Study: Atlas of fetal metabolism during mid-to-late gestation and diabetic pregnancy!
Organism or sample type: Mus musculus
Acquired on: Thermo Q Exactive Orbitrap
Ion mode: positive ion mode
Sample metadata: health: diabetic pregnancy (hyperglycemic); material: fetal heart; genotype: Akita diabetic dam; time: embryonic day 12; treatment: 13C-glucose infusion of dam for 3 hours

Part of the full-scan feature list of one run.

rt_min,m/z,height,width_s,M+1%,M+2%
13.75,142.938,6.1e3,280,-,-
13.75,230.174,4.7e3,30,-,-
13.75,272.257,3.9e3,27,-,-
13.81,212.114,2.0e4,27,-,-
13.81,211.848,6.0e3,31,-,-
13.81,157.080,5.2e3,44,-,-
13.92,262.887,1.3e5,27,-,-
13.92,274.958,1.1e5,27,-,-
13.92,284.869,7.5e4,27,-,-
13.92,279.914,7.1e4,27,-,-
13.92,306.851,2.7e4,27,-,-
13.92,212.132,2.2e4,27,-,-
13.92,325.895,2.0e4,27,-,-
13.92,469.019,1.7e4,27,-,-
13.92,473.975,1.6e4,24,-,-
13.92,360.905,1.5e4,27,-,-
13.92,300.843,1.1e4,27,-,-
13.92,328.832,9.3e3,27,-,-
13.92,495.956,8.8e3,20,-,-
13.92,316.927,7.9e3,17,-,-
13.92,259.936,6.5e3,17,-,-
13.92,320.927,5.8e3,17,-,-
13.92,113.071,5.6e3,280,-,-
13.92,277.094,5.4e3,127,-,-
13.92,495.847,4.8e3,20,-,-
13.92,165.070,4.8e3,31,-,-
13.92,104.059,4.4e3,62,-,-
13.98,278.861,9.5e3,24,-,-
13.98,347.877,7.2e3,20,-,-
13.98,382.887,6.9e3,20,-,-
13.98,366.909,6.6e3,20,-,-
14.03,227.138,4.4e3,17,-,-
14.20,213.184,5.2e3,68,-,-
14.20,138.055,4.2e3,24,-,-
14.26,155.070,4.6e3,27,-,-
14.32,354.924,1.4e5,27,-,-
14.32,359.880,6.4e4,27,-,-
14.32,364.835,6.2e4,27,-,-
14.32,400.895,1.0e4,21,-,-
14.32,548.985,9.5e3,21,-,-
14.32,408.799,8.6e3,28,-,-
14.32,553.941,8.4e3,21,-,-
14.32,416.871,8.2e3,24,-,-
14.32,380.809,7.9e3,17,-,-
14.32,405.849,7.7e3,21,-,-
14.32,462.853,7.3e3,24,-,-
14.32,270.180,7.0e3,242,-,-
14.32,399.844,6.2e3,14,-,-
14.32,250.179,5.6e3,65,-,-
14.32,122.096,4.7e3,44,-,-
14.32,153.050,4.6e3,48,-,-
14.32,274.273,4.5e3,41,-,-
14.32,179.106,4.3e3,24,-,-
14.38,342.853,6.5e4,27,-,-
14.38,386.817,2.3e4,27,-,-
14.38,575.923,7.3e3,20,-,-
14.38,396.893,6.6e3,24,-,-
14.38,299.257,5.7e3,212,-,-
14.38,468.857,5.6e3,17,-,-
14.38,154.086,5.1e3,65,-,-
14.38,186.185,4.6e3,85,-,-
14.38,182.117,4.3e3,31,-,-
14.38,484.834,4.2e3,14,-,-
14.43,222.112,4.2e3,20,-,-
14.49,123.117,6.5e3,341,-,-
14.55,212.059,4.2e4,24,-,-
14.55,212.175,3.2e4,31,-,-
14.55,251.054,6.1e3,185,-,-
14.55,183.974,4.6e3,31,-,-
14.60,209.068,2.4e4,229,-,-
14.60,220.925,1.1e4,296,-,-
14.60,171.088,4.1e3,21,-,-
14.72,212.130,3.7e4,21,-,-
14.72,212.123,1.1e4,58,-,-
14.72,193.143,4.4e3,96,-,-
14.72,118.051,4.1e3,31,-,-
14.78,160.144,5.6e3,41,-,-
14.78,194.098,4.5e3,41,-,-
14.89,280.263,1.7e5,14,16,-
14.89,139.018,1.5e5,584,-,-
14.89,164.066,9.5e4,442,-,-
14.89,434.891,4.8e4,24,-,-
14.89,417.864,2.2e4,24,-,-
14.89,439.846,2.1e4,20,-,-
14.89,298.273,1.8e4,24,-,-
14.89,239.931,1.5e4,289,-,-
14.89,157.028,1.1e4,442,-,-
14.89,497.886,1.1e4,20,-,-
14.89,179.010,9.9e3,299,-,-
14.89,197.008,9.5e3,275,-,-
14.89,103.087,5.5e3,89,-,-
14.89,338.340,5.4e3,24,-,-
14.89,240.047,5.4e3,45,-,-
14.89,161.998,5.3e3,48,-,-
14.89,91.054,5.2e3,199,-,-
14.89,232.190,5.2e3,51,-,-
14.89,84.081,5.1e3,72,-,-
14.89,159.101,5.1e3,82,-,-
14.89,288.252,5.0e3,79,-,-
14.89,394.188,5.0e3,27,-,-
14.89,116.107,5.0e3,31,-,-
14.89,199.014,4.9e3,41,-,-
14.89,354.283,4.8e3,20,-,-
14.89,279.092,4.8e3,27,-,-
14.89,188.164,4.7e3,75,-,-
14.89,118.082,4.7e3,92,-,-
14.95,212.051,1.5e4,55,-,-
14.95,444.801,7.2e3,20,-,-
14.95,261.945,5.4e3,161,-,-
14.95,323.169,4.7e3,27,-,-
14.95,164.136,4.6e3,34,-,-
14.95,255.231,4.4e3,58,-,-
15.01,274.935,4.8e3,75,-,-
15.06,212.127,4.4e4,72,-,-
15.06,290.034,2.3e4,296,-,-
15.06,250.179,5.7e3,99,-,-
15.06,234.064,4.3e3,99,-,-
15.12,304.936,7.8e3,259,-,-
15.12,118.100,4.8e3,24,-,-
15.18,135.080,5.2e3,113,-,-
15.18,92.071,4.9e3,69,-,-
15.18,244.932,4.2e3,21,-,-
15.23,212.105,5.2e4,277,-,-
15.23,223.954,9.2e3,289,-,-
15.23,201.112,8.5e3,303,-,-
15.23,94.065,5.4e3,65,-,-
15.23,129.066,4.8e3,38,-,-
15.23,275.977,4.8e3,34,-,-
15.23,382.199,4.6e3,41,-,-
15.23,226.904,4.6e3,62,-,-
15.23,100.040,4.2e3,20,-,-
15.29,202.068,1.4e4,222,-,-
15.29,423.181,6.9e3,89,-,-
15.29,376.016,5.5e3,206,-,-
15.29,212.341,5.3e3,89,-,-
15.29,245.149,4.9e3,92,-,-
15.29,227.138,4.5e3,27,-,-
15.29,110.060,4.4e3,113,-,-
15.29,596.289,4.3e3,21,-,-
15.29,388.341,3.7e3,34,-,-
15.40,212.131,3.5e4,24,-,-
15.40,212.063,3.5e4,27,-,-
15.40,291.068,2.4e4,292,-,-
15.40,205.118,4.8e3,89,-,-
15.40,253.966,4.3e3,14,-,-
15.46,118.082,4.4e3,157,-,-
15.46,306.180,4.1e3,31,-,-
15.52,145.108,1.8e4,38,-,-
15.52,206.139,4.3e3,79,-,-
15.57,370.981,7.7e3,182,-,-
15.57,155.143,3.8e3,24,-,-
15.63,104.082,9.6e3,41,-,-
15.69,395.997,4.5e3,41,-,-
15.75,252.048,5.8e3,171,-,-
15.75,189.148,5.3e3,65,-,-
15.80,178.903,5.9e3,256,-,-
15.80,103.087,4.5e3,27,-,-
15.86,130.097,6.9e3,62,-,-
15.92,274.056,1.7e4,296,-,-
15.92,118.097,7.9e3,41,-,-
15.92,165.070,4.2e3,48,-,-
15.92,176.128,4.1e3,17,-,-
15.98,120.102,9.9e3,205,-,-
15.98,335.156,5.0e3,154,-,-
15.98,232.190,4.7e3,24,-,-
15.98,234.089,4.6e3,134,-,-
15.98,292.907,4.4e3,41,-,-
16.03,212.075,1.7e4,31,-,-
16.03,212.053,1.7e4,79,-,-
16.03,171.992,5.4e3,45,-,-
16.03,454.868,4.9e3,31,-,-
16.03,182.117,4.3e3,14,-,-
16.03,314.048,4.0e3,34,-,-
16.09,151.086,6.0e3,297,-,-
16.15,212.174,2.7e4,38,-,-
16.15,275.977,5.3e3,103,-,-
16.15,227.200,4.6e3,41,-,-
16.15,122.096,4.4e3,41,-,-
16.21,212.130,4.8e4,21,-,-
16.21,212.013,3.4e4,38,-,-
16.21,300.922,1.0e4,171,-,-
16.21,257.967,7.0e3,168,-,-
16.21,340.028,6.7e3,195,-,-
16.21,432.885,5.8e3,120,-,-
16.21,245.019,5.3e3,117,-,-
16.21,199.990,5.2e3,158,-,-
16.38,254.063,7.3e3,175,-,-
16.38,118.072,5.1e3,96,-,-
16.43,122.006,2.8e4,313,-,-
16.43,251.977,1.6e4,199,-,-
16.43,96.958,1.4e4,319,-,-
16.43,545.997,6.9e3,161,-,-
16.43,111.081,5.2e3,134,-,-
16.43,377.925,4.7e3,86,-,-
16.49,97.992,3.1e4,603,-,-
16.49,375.936,1.1e4,202,-,-
16.49,126.052,1.1e4,219,-,-
16.49,378.899,1.0e4,188,-,-
16.49,280.983,6.9e3,192,-,-
16.49,360.901,5.8e3,62,-,-
16.49,445.053,5.0e3,48,-,-
16.49,211.169,5.0e3,89,-,-
16.49,154.086,4.7e3,62,-,-
16.55,418.892,1.4e4,199,-,-
16.55,216.048,7.3e3,188,-,-
16.55,373.944,7.0e3,161,-,-
16.55,143.070,5.6e3,277,-,-
16.55,155.990,5.1e3,82,-,-
16.55,199.014,4.9e3,65,-,-
16.55,214.179,4.5e3,34,-,-
16.61,273.959,4.7e4,202,-,-
16.61,274.993,2.2e4,219,-,-
16.61,162.070,9.9e3,192,-,-
16.61,199.979,6.8e3,171,-,-
16.61,90.111,4.6e3,89,-,-
16.66,143.039,1.3e5,246,5,-
16.66,212.176,3.5e4,96,-,-
16.66,258.119,3.1e4,48,-,-
16.66,250.993,2.1e4,188,-,-
16.66,173.017,1.6e4,181,-,-
16.66,271.090,7.1e3,199,-,-
16.66,174.076,4.0e3,24,-,-
16.72,212.060,4.8e4,45,-,-
16.72,198.000,3.5e4,219,-,-
16.72,141.051,2.3e4,340,-,-
16.72,351.936,2.0e4,192,-,-
16.72,346.981,1.3e4,189,-,-
16.72,221.016,1.1e4,279,-,-
16.72,277.957,9.3e3,168,-,-
16.72,156.002,8.8e3,168,-,-
16.72,256.983,6.9e3,178,-,-
16.72,219.971,6.5e3,185,-,-
16.72,253.966,5.2e3,75,-,-
16.72,155.070,5.0e3,82,-,-
16.72,372.032,5.0e3,65,-,-
16.72,596.289,4.4e3,65,-,-
16.72,323.169,4.1e3,58,-,-
16.78,297.959,3.1e4,219,-,-
16.78,174.001,1.6e4,202,-,-
16.78,274.943,1.6e4,168,-,-
16.78,180.002,9.4e3,168,-,-
16.78,269.004,8.8e3,175,-,-
16.78,137.025,5.4e3,106,-,-
16.78,284.196,3.9e3,37,-,-
16.84,197.016,7.2e4,205,-,-
16.84,239.148,6.4e3,167,-,-
16.84,164.136,4.8e3,65,-,-
16.89,212.074,1.6e4,55,-,-
16.89,212.117,1.3e4,41,-,-
16.95,199.995,1.5e4,175,-,-
16.95,102.013,6.5e3,198,-,-
16.95,240.047,5.9e3,96,-,-
16.95,198.016,4.9e3,130,-,-
16.95,376.890,4.6e3,44,-,-
17.01,215.973,1.8e4,182,-,-
17.01,120.024,1.0e4,202,-,-
17.01,260.997,9.7e3,185,-,-
17.01,239.963,7.3e3,263,-,-
17.01,359.921,6.1e3,175,-,-
17.01,101.060,5.8e3,280,-,-
17.06,212.011,2.9e4,24,-,-
17.06,374.902,1.9e4,202,-,-
17.06,294.055,1.0e4,161,-,-
17.06,450.009,8.9e3,195,-,-
17.06,204.159,6.2e3,343,-,-
17.06,223.979,5.7e3,157,-,-
17.06,288.195,3.9e3,17,-,-
17.12,233.967,1.1e4,195,-,-
17.12,247.982,8.0e3,199,-,-
17.12,174.013,5.5e3,55,-,-
17.12,298.273,4.2e3,24,-,-
17.18,212.086,6.2e4,303,-,-
17.18,212.081,2.3e4,95,-,-
17.18,205.118,5.4e3,51,-,-
17.18,137.081,4.7e3,20,-,-
17.18,118.100,4.2e3,37,-,-
17.23,219.982,4.2e4,212,-,-
17.23,221.073,4.5e3,34,-,-
17.29,278.927,7.5e3,127,-,-
17.29,118.050,4.9e3,41,-,-
17.29,321.912,4.6e3,24,-,-
17.35,212.179,2.4e4,44,-,-
17.35,178.968,1.6e4,130,-,-
17.35,222.946,7.8e3,199,-,-
17.35,384.904,6.9e3,164,-,-
17.35,176.128,4.3e3,44,-,-
17.40,340.915,2.1e4,202,-,-
17.40,356.005,1.4e4,300,-,-
17.40,196.966,1.2e4,195,-,-
17.40,214.939,7.3e3,137,-,-
17.46,198.961,8.7e3,89,-,-
17.46,94.065,4.2e3,78,-,-
17.51,296.925,2.8e4,192,-,-
17.51,238.898,7.2e3,277,-,-
17.51,218.110,4.4e3,24,-,-
17.57,195.982,3.3e4,191,-,-
17.57,262.938,1.6e4,78,-,-
17.57,260.911,5.4e3,96,-,-
17.57,111.081,5.0e3,27,-,-
17.57,343.894,4.9e3,31,-,-
17.57,121.973,4.4e3,30,-,-
17.57,118.072,4.3e3,41,-,-
17.57,92.071,4.2e3,51,-,-
17.57,234.064,3.8e3,20,-,-
17.63,306.927,1.1e4,51,-,-
17.63,218.895,1.0e4,300,-,-
17.63,240.918,5.3e3,51,-,-
17.63,244.902,4.8e3,31,-,-
17.63,213.123,4.2e3,27,-,-
17.69,136.950,2.6e4,247,-,-
17.69,212.136,2.0e4,31,-,-
17.69,362.897,2.0e4,48,-,-
17.69,212.074,1.2e4,68,-,-
17.69,300.910,7.2e3,48,-,-
17.69,164.920,6.6e3,48,-,-
17.74,162.929,5.0e4,243,-,-
17.74,218.948,4.3e4,106,-,-
17.74,203.955,4.3e4,297,-,-
17.74,120.972,3.4e4,290,-,-
17.74,212.013,3.4e4,44,-,-
17.74,142.005,2.9e4,202,-,-
17.74,406.886,1.5e4,65,-,-
17.74,188.941,9.0e3,51,-,-
17.74,524.855,7.6e3,34,-,-
17.74,395.997,7.5e3,85,-,-
17.74,158.171,7.0e3,27,-,-
17.74,180.147,7.0e3,37,-,-
17.74,78.956,6.6e3,290,-,-
17.74,281.944,5.9e3,44,-,-
17.74,334.048,5.4e3,21,-,-
17.74,161.998,4.8e3,65,-,-
17.80,200.950,8.9e3,61,-,-
17.80,255.068,6.9e3,37,-,-
17.80,146.925,6.4e3,20,-,-
17.80,284.866,6.3e3,48,-,-
17.80,183.138,5.4e3,102,-,-
17.80,240.170,5.2e3,27,-,-
17.86,144.927,8.3e4,68,-,-
17.86,140.971,8.0e4,54,-,-
17.86,256.058,6.4e4,316,-,-
17.86,164.930,5.7e4,78,-,-
17.86,340.040,2.2e4,48,-,-
17.86,166.975,2.2e4,323,-,-
17.86,284.919,1.4e4,41,-,-
17.86,240.942,8.9e3,31,-,-
17.86,252.024,8.9e3,41,-,-
17.86,188.027,8.7e3,48,-,-
17.86,264.933,7.5e3,54,-,-
17.86,384.878,6.7e3,34,-,-
17.86,450.849,6.4e3,24,-,-
17.86,490.868,6.0e3,31,-,-
17.86,158.159,5.4e3,21,-,-
17.86,331.001,5.0e3,48,-,-
17.86,189.123,4.7e3,61,-,-
17.92,202.921,1.1e5,54,-,-
17.92,186.944,6.7e4,58,11,-
17.92,268.892,6.5e4,41,-,-
17.92,206.943,6.3e4,37,-,-
17.92,226.936,5.0e4,41,11,13
17.92,180.964,4.6e4,37,-,-
17.92,212.061,4.1e4,58,-,-
17.92,292.907,4.1e4,27,-,-
17.92,250.932,4.0e4,37,-,-
17.92,184.920,3.7e4,37,-,-
17.92,296.050,3.3e4,48,-,-
17.92,213.094,3.2e4,123,-,-
17.92,228.950,3.0e4,54,-,-
17.92,362.022,2.8e4,37,-,-
17.92,186.911,2.7e4,41,-,-
17.92,226.904,2.6e4,30,-,-
17.92,184.961,2.5e4,48,-,-
17.92,280.910,1.4e4,44,-,-
17.92,424.022,1.4e4,37,-,-
17.92,328.909,1.4e4,44,-,-
17.92,334.873,1.1e4,27,-,-
17.92,306.901,1.0e4,27,-,-
17.92,212.123,9.6e3,54,-,-
17.92,240.930,8.0e3,24,-,-
17.92,158.143,7.8e3,41,-,-
17.92,158.158,7.5e3,65,-,-
17.92,306.914,7.3e3,31,-,-
17.92,266.921,6.6e3,34,-,-
17.92,294.922,6.4e3,24,-,-
17.92,346.882,5.9e3,20,-,-
17.92,310.911,5.9e3,31,-,-
17.97,484.894,6.8e4,27,-,-
17.97,308.885,3.9e4,30,-,-
17.97,374.856,2.4e4,24,-,-
17.97,358.879,2.4e4,24,-,-
17.97,402.014,2.1e4,27,-,-
17.97,398.872,1.8e4,24,-,-
17.97,266.896,1.7e4,24,-,-
17.97,204.922,1.3e4,37,-,-
17.97,290.883,1.2e4,20,-,-
17.97,312.891,1.2e4,27,-,-
17.97,173.128,8.4e3,303,-,-
17.97,190.143,8.2e3,263,-,-
17.97,270.893,7.8e3,17,-,-
17.97,352.875,6.8e3,17,-,-
17.97,467.986,6.3e3,17,-,-
